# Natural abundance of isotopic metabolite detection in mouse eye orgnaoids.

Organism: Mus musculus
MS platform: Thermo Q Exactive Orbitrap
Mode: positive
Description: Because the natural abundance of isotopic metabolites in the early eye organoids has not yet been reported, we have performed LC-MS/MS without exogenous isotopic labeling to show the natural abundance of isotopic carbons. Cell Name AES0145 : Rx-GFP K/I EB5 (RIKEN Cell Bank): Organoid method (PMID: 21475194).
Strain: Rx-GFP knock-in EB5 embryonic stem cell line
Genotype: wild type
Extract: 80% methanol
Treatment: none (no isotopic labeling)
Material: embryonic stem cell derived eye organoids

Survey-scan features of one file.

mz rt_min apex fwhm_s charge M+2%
135.1027 4.90 4.7e4 71 - -
167.0812 4.90 4.5e4 74 - -
73.0841 4.90 4.4e4 46 - -
206.1582 4.92 2.2e5 64 - -
235.1653 4.92 1.5e5 47 - -
264.2000 4.92 1.1e5 61 - -
102.0651 4.92 1.1e5 66 - -
237.1722 4.92 1.1e5 53 - -
199.1449 4.92 9.0e4 52 - -
233.1586 4.92 8.5e4 44 - -
296.1716 4.92 8.4e4 52 - -
387.1789 4.92 8.3e4 46 - -
94.0524 4.92 8.2e4 56 - -
114.0701 4.92 7.8e4 47 - -
277.2120 4.92 7.0e4 56 - -
230.1864 4.92 6.8e4 54 - -
263.1967 4.92 6.4e4 54 - -
181.1332 4.92 6.3e4 87 - -
221.1771 4.92 5.6e4 49 - -
192.0872 4.92 5.5e4 61 - -
204.1428 4.92 5.2e4 36 - -
218.1487 4.92 5.1e4 54 - -
312.1996 4.92 5.0e4 52 - -
158.0806 4.92 4.9e4 29 - -
186.1063 4.92 4.8e4 42 - -
85.0476 4.92 4.8e4 27 - -
234.1845 4.92 4.5e4 52 - -
116.0747 4.92 4.1e4 27 - -
131.1081 4.92 4.1e4 14 - -
83.0627 4.95 9.6e4 25 - -
123.0598 4.95 9.2e4 34 - -
186.0577 4.95 7.2e4 52 - -
138.0546 4.95 6.6e4 65 - -
157.1427 4.95 6.0e4 75 - -
118.0903 4.95 4.6e4 22 - -
176.1470 4.95 3.7e4 14 - -
132.1058 4.98 1.0e5 49 - -
114.0694 4.98 7.2e4 31 - -
253.2380 4.98 4.3e4 8 - -
84.0636 5.01 5.4e5 66 - -
